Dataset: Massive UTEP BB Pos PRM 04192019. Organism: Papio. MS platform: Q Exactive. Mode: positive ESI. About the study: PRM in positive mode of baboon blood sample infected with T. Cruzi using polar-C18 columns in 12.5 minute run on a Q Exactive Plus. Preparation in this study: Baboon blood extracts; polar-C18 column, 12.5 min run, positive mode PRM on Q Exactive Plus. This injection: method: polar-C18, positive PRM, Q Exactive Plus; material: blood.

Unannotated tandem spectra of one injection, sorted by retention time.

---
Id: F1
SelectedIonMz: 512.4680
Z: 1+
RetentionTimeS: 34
peakList:
  52.9697: 5
  62.9825: 12
  80.9484: 12
  127.0853: 6
  164.9200: 80
  176.0655: 70
  186.0799: 8
  218.0762: 100
  228.0903: 8
  248.0793: 6
  272.0801: 13
  276.0362: 9
  306.0396: 6
  338.1176: 35
  391.9460: 14

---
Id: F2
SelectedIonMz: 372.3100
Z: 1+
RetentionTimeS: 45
peakList:
  80.9483: 3
  85.0289: 2
  120.0809: 3
  121.0475: 2
  164.9200: 3
  193.0682: 3
  210.0499: 100
  211.0526: 4
  252.0605: 3
  282.0707: 15

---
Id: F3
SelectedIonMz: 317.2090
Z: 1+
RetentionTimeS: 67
peakList:
  55.9349: 18
  72.9377: 21
  72.9953: 19
  84.0813: 30
  98.9758: 38
  153.1760: 22
  281.8599: 41
  286.8759: 20
  293.8602: 100

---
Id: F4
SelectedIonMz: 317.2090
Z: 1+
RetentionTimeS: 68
peakList:
  55.9351: 33
  84.0812: 35
  90.9483: 27
  98.9681: 22
  152.0809: 40
  193.8832: 27
  203.0221: 39
  281.8596: 100
  293.8618: 87
  299.8719: 27
  304.7846: 26

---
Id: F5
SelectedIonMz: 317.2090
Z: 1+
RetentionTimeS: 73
peakList:
  59.0424: 21
  72.9374: 25
  84.0810: 31
  84.9600: 34
  184.1335: 23
  249.0613: 38
  266.8722: 37
  281.8600: 90
  283.8766: 23
  293.8605: 100
  294.8679: 24

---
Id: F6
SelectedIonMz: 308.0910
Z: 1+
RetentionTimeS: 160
peakList:
  70.0313: 5
  70.0351: 5
  81.0703: 4
  84.0811: 4
  95.0607: 13
  120.0556: 14
  133.0632: 52
  134.0712: 17
  137.0452: 13
  146.0713: 25
  148.0857: 4
  158.0715: 4
  160.0867: 9
  181.0167: 11
  199.0279: 6
  216.1492: 23
  244.1437: 100
  246.1603: 12
  262.1548: 40
  262.9900: 11
  264.1696: 4
  290.1491: 59

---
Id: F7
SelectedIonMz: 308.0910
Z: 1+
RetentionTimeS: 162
peakList:
  70.0333: 9
  70.0656: 3
  81.0337: 3
  84.0813: 5
  86.0966: 3
  95.0607: 16
  110.0715: 8
  120.0557: 11
  133.0634: 43
  134.0712: 17
  146.0709: 24
  150.0655: 4
  158.0705: 3
  160.0871: 8
  181.0173: 8
  192.0753: 3
  216.1488: 26
  244.1441: 100
  246.1600: 9
  262.1545: 45
  264.1705: 11
  290.1492: 45

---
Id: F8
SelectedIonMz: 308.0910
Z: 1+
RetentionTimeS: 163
peakList:
  55.0550: 2
  70.0317: 3
  70.0354: 2
  95.0605: 8
  110.0714: 7
  120.0557: 11
  133.0634: 43
  134.0711: 16
  146.0711: 24
  147.0785: 3
  150.0667: 2
  160.0867: 3
  192.0761: 5
  216.1488: 20
  226.1333: 2
  244.1441: 100
  246.1595: 10
  262.1548: 40
  262.9897: 4
  264.1711: 9
  272.1386: 2
  290.1494: 49

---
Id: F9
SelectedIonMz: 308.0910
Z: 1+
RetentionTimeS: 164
peakList:
  70.0320: 3
  84.0811: 2
  95.0606: 7
  110.0714: 6
  120.0558: 11
  122.0713: 5
  133.0634: 40
  134.0711: 17
  146.0710: 29
  150.0662: 3
  158.0705: 2
  159.0783: 3
  160.0865: 5
  174.1024: 3
  192.0768: 5
  216.1491: 18
  226.1330: 3
  244.1440: 100
  246.1605: 9
  262.1547: 45
  264.1699: 8
  290.1494: 55

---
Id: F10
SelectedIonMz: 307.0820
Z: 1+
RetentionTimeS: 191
peakList:
  55.0548: 2
  67.0547: 2
  70.0658: 2
  70.0794: 3
  72.0816: 1
  84.0813: 3
  91.0547: 2
  97.0289: 2
  104.1075: 2
  110.0719: 2
  137.0457: 14
  146.0963: 5
  147.1002: 2
  191.0940: 6
  192.0980: 6
  205.1058: 2
  218.1167: 1
  233.0924: 2
  261.1675: 11
  288.1585: 10
  289.1333: 2
  289.1621: 100

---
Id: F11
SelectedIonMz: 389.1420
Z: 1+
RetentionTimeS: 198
peakList:
  56.0502: 3
  67.0547: 3
  69.0705: 2
  70.0657: 2
  72.0814: 2
  81.0704: 3
  84.0811: 100
  85.0651: 2
  86.0970: 2
  95.0858: 2
  104.1072: 2
  130.0862: 32
  182.1537: 8
  200.1641: 8
  214.1803: 2
  234.1491: 2
  260.1841: 4
  266.2108: 4
  268.2269: 3
  284.2211: 7
  312.2164: 2
  329.2427: 23

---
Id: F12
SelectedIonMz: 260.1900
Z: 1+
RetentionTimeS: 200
peakList:
  85.0288: 14
  93.0576: 4
  110.0709: 3
  130.0650: 4
  143.0728: 6
  144.0802: 6
  154.0650: 5
  167.0724: 5
  168.0804: 31
  172.0753: 5
  186.0911: 23
  196.0753: 76
  197.0788: 3
  200.0702: 36
  200.1636: 2
  214.0856: 9
  217.0157: 2
  224.0704: 7
  237.9077: 3
  242.0805: 100
  243.0846: 6
  260.1876: 6

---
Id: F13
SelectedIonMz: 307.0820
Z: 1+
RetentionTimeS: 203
peakList:
  67.0547: 61
  70.0657: 43
  79.0545: 58
  81.0701: 67
  84.0810: 100
  93.0702: 71
  95.0857: 66
  98.0970: 35
  104.1069: 49
  110.0714: 74
  117.0696: 47
  120.0802: 46
  137.0459: 40
  153.0400: 88
  234.2316: 38

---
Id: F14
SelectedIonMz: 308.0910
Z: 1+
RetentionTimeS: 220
peakList:
  67.0545: 1
  70.0310: 1
  70.0345: 3
  84.0812: 4
  86.0968: 2
  91.0545: 1
  106.0652: 1
  107.0732: 1
  110.0714: 1
  120.0809: 10
  134.0964: 3
  136.0757: 1
  137.0454: 2
  153.0400: 2
  154.0468: 1
  165.0780: 15
  176.1057: 1
  178.0859: 9
  218.1892: 2
  246.1849: 1
  262.1802: 8
  290.1746: 100

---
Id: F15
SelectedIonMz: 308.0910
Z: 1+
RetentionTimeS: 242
peakList:
  69.0705: 37
  70.0316: 40
  70.0348: 100
  70.0659: 32
  79.0549: 36
  81.0703: 58
  84.0811: 55
  91.0546: 39
  93.0701: 43
  104.1072: 57
  120.0810: 42
  134.0955: 26
  137.0469: 33
  184.0717: 50
  202.1585: 37
  241.1105: 56
  267.0891: 32
  276.1535: 30
  285.0992: 50
  286.0479: 35

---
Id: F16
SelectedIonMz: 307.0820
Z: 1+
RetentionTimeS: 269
peakList:
  55.0547: 39
  67.0548: 100
  81.0704: 83
  84.0813: 51
  91.0548: 68
  93.0702: 72
  95.0495: 44
  95.0860: 78
  105.0704: 51
  133.1008: 53
  147.0812: 44
  217.2309: 46
  221.0636: 40
  243.0900: 64
  261.1659: 48
  263.1247: 68
  279.1192: 96
  289.1420: 73

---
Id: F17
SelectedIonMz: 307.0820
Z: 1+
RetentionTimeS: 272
peakList:
  55.0549: 72
  69.0704: 59
  70.0773: 96
  70.0809: 74
  81.0702: 100
  83.0859: 45
  84.0812: 89
  91.0545: 65
  93.0702: 59
  95.0493: 40
  112.9891: 39
  123.0810: 46
  131.0850: 65
  148.8063: 41
  150.0103: 42
  152.0876: 42
  152.9802: 41
  204.8046: 54
  247.1314: 65
  279.9669: 42
  289.1802: 47
  307.0833: 57

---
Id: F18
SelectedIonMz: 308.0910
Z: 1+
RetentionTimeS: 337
peakList:
  57.0706: 51
  67.0549: 39
  70.0330: 29
  70.0364: 100
  81.0703: 50
  105.0704: 40
  109.1012: 34
  149.8259: 30
  160.8852: 32
  184.0741: 37
  255.0813: 27
  259.2736: 35
  260.8492: 31
  283.9930: 32

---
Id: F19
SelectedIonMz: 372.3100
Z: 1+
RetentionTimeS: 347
peakList:
  55.0548: 32
  67.0548: 67
  69.0705: 49
  79.0545: 51
  81.0703: 71
  83.0861: 35
  85.0284: 38
  91.0545: 69
  95.0858: 100
  107.0865: 31
  121.1011: 44
  165.0246: 52
  184.0730: 69
  209.1148: 51
  294.8721: 28
  343.0205: 52

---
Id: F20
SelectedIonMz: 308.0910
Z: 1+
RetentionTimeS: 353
peakList:
  57.0706: 54
  69.0704: 46
  70.0333: 100
  95.0859: 53
  101.0625: 42
  148.0671: 40
  189.0052: 47
  276.9831: 54

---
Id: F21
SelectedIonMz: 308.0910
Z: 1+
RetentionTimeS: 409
peakList:
  55.0549: 61
  57.0706: 67
  67.0549: 78
  69.0704: 84
  70.0343: 88
  70.0382: 96
  81.0705: 100
  84.0808: 54
  86.0965: 61
  89.0600: 56
  95.0860: 80
  104.1074: 49
  109.0650: 50
  138.0903: 66
  145.0154: 43
  147.0085: 43
  151.0965: 56
  170.2016: 48
  184.0728: 54
  202.8955: 63
  220.9042: 48
  243.9230: 47

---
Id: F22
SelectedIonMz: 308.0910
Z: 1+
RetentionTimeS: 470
peakList:
  50.9788: 43
  67.0548: 62
  69.0705: 69
  70.0343: 74
  70.0378: 80
  86.0971: 39
  95.0486: 41
  95.0859: 47
  109.1013: 48
  162.9690: 54
  184.0729: 100
  208.7611: 42
  252.0024: 42

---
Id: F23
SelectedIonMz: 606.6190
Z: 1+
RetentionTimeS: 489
peakList:
  55.0548: 2
  56.0134: 2
  60.0816: 4
  67.0546: 2
  71.0736: 3
  81.0704: 2
  86.0968: 34
  89.0601: 3
  98.9843: 3
  104.1072: 4
  109.1019: 2
  124.9998: 22
  142.0374: 2
  177.8827: 2
  184.0730: 100
  185.0765: 2
  211.9884: 2
  337.4099: 2

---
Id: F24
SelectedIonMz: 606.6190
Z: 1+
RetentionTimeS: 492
peakList:
  55.0549: 3
  57.0705: 4
  58.0076: 2
  59.0497: 3
  60.0815: 5
  67.0548: 2
  69.0705: 2
  71.0735: 2
  81.0703: 2
  86.0968: 44
  89.0601: 3
  95.0856: 2
  98.9848: 3
  104.1069: 4
  124.9998: 32
  184.0731: 100
  185.0767: 4
  335.3079: 2
  401.4908: 2
  522.2969: 2

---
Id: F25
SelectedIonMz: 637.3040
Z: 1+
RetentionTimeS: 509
peakList:
  55.0550: 9
  57.0706: 65
  59.0498: 21
  83.0495: 79
  86.0968: 28
  89.0601: 23
  91.0545: 12
  98.9844: 9
  119.0855: 9
  124.9998: 15
  141.0696: 11
  147.1166: 58
  175.0151: 12
  184.0730: 79
  227.0470: 11
  239.0459: 12
  337.0232: 84
  393.0853: 26
  469.1189: 16
  525.1809: 23
  581.2419: 100
  637.3041: 46

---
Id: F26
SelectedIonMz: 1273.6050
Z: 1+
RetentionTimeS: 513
peakList:
  93.1068: 5
  104.1069: 12
  124.9997: 29
  146.9817: 9
  184.0729: 100
  301.0652: 6
  306.6641: 5
  337.0230: 8
  393.0928: 6
  578.1657: 7
  581.2408: 8
  637.3032: 28
  780.5525: 12
  781.5468: 6
  907.6118: 6
  1018.3644: 5
  1133.1605: 6
  1133.3909: 10

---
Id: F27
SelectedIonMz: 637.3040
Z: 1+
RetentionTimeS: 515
peakList:
  55.0550: 7
  57.0705: 48
  59.0498: 16
  83.0495: 63
  86.0968: 16
  89.0600: 18
  91.0546: 12
  124.9995: 9
  133.0859: 7
  141.0697: 9
  147.1166: 38
  151.0153: 7
  159.0800: 7
  175.0152: 10
  184.0730: 39
  239.0464: 12
  337.0229: 68
  393.0855: 23
  469.1155: 10
  525.1794: 18
  581.2416: 100
  637.3041: 42

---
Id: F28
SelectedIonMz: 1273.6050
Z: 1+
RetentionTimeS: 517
peakList:
  104.1070: 21
  124.9996: 28
  146.9815: 37
  168.9621: 5
  184.0729: 100
  363.1996: 6
  432.2294: 6
  585.7972: 6
  780.5475: 35
  781.5542: 21
  852.6157: 6
  1030.7759: 6
  1087.0593: 6
  1133.6393: 6
  1134.0216: 18
  1247.6208: 7

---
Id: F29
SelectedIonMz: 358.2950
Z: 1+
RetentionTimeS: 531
peakList:
  62.0309: 10
  70.0070: 9
  86.0967: 22
  109.1012: 10
  170.1794: 9
  184.0730: 71
  212.0957: 11
  220.0001: 10
  264.2659: 13
  328.8573: 10
  342.1962: 100

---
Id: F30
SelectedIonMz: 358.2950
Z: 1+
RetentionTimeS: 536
peakList:
  57.0707: 23
  79.8926: 10
  124.9994: 11
  162.0420: 12
  184.0729: 73
  342.1961: 100

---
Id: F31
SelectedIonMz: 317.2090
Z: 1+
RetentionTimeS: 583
peakList:
  80.9484: 100
  94.9431: 83
  168.1949: 71
  248.8606: 72
  308.7123: 99

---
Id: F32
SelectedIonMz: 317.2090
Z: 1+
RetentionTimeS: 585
peakList:
  80.9484: 100

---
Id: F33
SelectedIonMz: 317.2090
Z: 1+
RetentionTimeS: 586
peakList:
  55.9619: 81
  80.0079: 73
  80.9485: 100
  84.9594: 96
  135.0756: 86

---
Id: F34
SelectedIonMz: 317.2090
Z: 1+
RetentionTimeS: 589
peakList:
  80.9482: 100
  286.1156: 45

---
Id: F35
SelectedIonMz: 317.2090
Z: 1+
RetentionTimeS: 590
peakList:
  73.9494: 46
  80.9483: 100
  89.9691: 38
  165.8365: 39
  171.8620: 41
  200.7948: 50

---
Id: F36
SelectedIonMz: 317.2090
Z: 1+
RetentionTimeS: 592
peakList:
  80.9482: 100
  93.0699: 77
  199.8694: 73
  272.2601: 75
  309.9816: 77

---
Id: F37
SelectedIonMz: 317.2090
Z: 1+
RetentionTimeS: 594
peakList:
  67.9034: 83
  80.9483: 100

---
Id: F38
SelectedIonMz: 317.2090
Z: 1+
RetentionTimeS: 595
peakList:
  53.0494: 20
  80.9482: 100
  174.7835: 21
  206.2195: 21
  287.9280: 24

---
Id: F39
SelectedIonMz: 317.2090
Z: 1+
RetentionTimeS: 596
peakList:
  65.9920: 47
  80.9482: 100
  106.0006: 56
  156.9369: 49

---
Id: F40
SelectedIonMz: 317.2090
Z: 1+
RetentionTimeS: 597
peakList:
  80.9483: 100
  266.0987: 59

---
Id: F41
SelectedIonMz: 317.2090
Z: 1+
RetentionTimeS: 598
peakList:
  70.0651: 18
  80.9484: 100
  278.1446: 16

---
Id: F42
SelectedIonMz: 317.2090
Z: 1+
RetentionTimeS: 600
peakList:
  73.0293: 18
  80.9480: 100
  110.9713: 21

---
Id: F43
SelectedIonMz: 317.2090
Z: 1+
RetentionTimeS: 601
peakList:
  56.0500: 42
  80.9483: 100
  85.9138: 36
  148.9706: 47

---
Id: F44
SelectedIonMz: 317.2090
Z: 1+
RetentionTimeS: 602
peakList:
  80.9483: 100
  203.9426: 17

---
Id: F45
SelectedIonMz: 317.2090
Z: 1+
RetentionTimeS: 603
peakList:
  80.9482: 100
  143.0122: 19

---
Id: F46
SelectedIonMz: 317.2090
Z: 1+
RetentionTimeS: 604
peakList:
  80.9481: 100
  96.0624: 20
  254.7349: 22

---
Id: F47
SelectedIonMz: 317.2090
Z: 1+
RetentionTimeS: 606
peakList:
  60.0469: 21
  73.9884: 21
  80.9481: 100
  139.1476: 25

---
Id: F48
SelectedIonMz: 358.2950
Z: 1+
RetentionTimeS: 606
peakList:
  99.8580: 6
  179.1327: 5
  243.1332: 5
  253.7923: 5
  342.1953: 100
  343.2020: 20

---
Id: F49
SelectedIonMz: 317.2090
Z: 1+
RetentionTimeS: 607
peakList:
  80.9482: 100
  141.0882: 19
  238.0036: 19

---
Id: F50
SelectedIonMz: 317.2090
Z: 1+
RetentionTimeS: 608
peakList:
  80.9483: 100
  131.0468: 19

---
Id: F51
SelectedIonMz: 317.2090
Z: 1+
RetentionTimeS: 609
peakList:
  80.9480: 100
  84.8855: 18
  170.1040: 19
  312.8847: 21

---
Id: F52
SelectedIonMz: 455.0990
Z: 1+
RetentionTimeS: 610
peakList:
  50.0398: 2
  57.0703: 5
  71.0861: 3
  89.0599: 2
  95.8705: 2
  148.0990: 2
  175.0582: 2
  180.0520: 2
  184.1326: 4
  187.0362: 100
  188.0397: 54
  189.0410: 3
  233.7841: 2
  387.2493: 3
  436.4123: 3
  449.8915: 2

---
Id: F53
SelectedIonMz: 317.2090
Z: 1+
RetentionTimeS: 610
peakList:
  80.9483: 100
  95.0859: 25
  130.9743: 26

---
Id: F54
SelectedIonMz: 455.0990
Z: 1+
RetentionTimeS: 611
peakList:
  57.0705: 13
  61.0710: 3
  71.0861: 3
  89.0603: 3
  129.8329: 4
  138.1283: 4
  184.1325: 13
  187.0362: 100
  188.0397: 57
  189.0415: 5
  233.0597: 3
  314.2105: 4
  436.4125: 7

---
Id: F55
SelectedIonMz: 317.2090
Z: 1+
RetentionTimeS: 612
peakList:
  80.9483: 100
  115.8711: 29
  278.7238: 29

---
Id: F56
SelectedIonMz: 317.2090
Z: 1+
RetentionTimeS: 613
peakList:
  54.0816: 13
  80.9483: 100
  90.0965: 15
  302.2370: 13

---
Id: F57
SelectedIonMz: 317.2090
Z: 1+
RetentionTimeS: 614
peakList:
  63.9894: 20
  67.0548: 22
  80.9482: 100
  111.0093: 18
  112.0866: 21
  159.1787: 22
  304.0926: 23

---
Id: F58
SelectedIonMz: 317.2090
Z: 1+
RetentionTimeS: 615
peakList:
  80.9483: 100
  90.9769: 27
  174.9196: 25
  227.8403: 26

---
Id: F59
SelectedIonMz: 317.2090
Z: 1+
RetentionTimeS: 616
peakList:
  80.9482: 100
  93.0699: 20

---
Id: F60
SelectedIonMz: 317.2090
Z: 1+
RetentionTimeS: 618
peakList:
  64.0899: 12
  80.9484: 100
  125.1561: 14
  151.0336: 14
  265.0526: 14
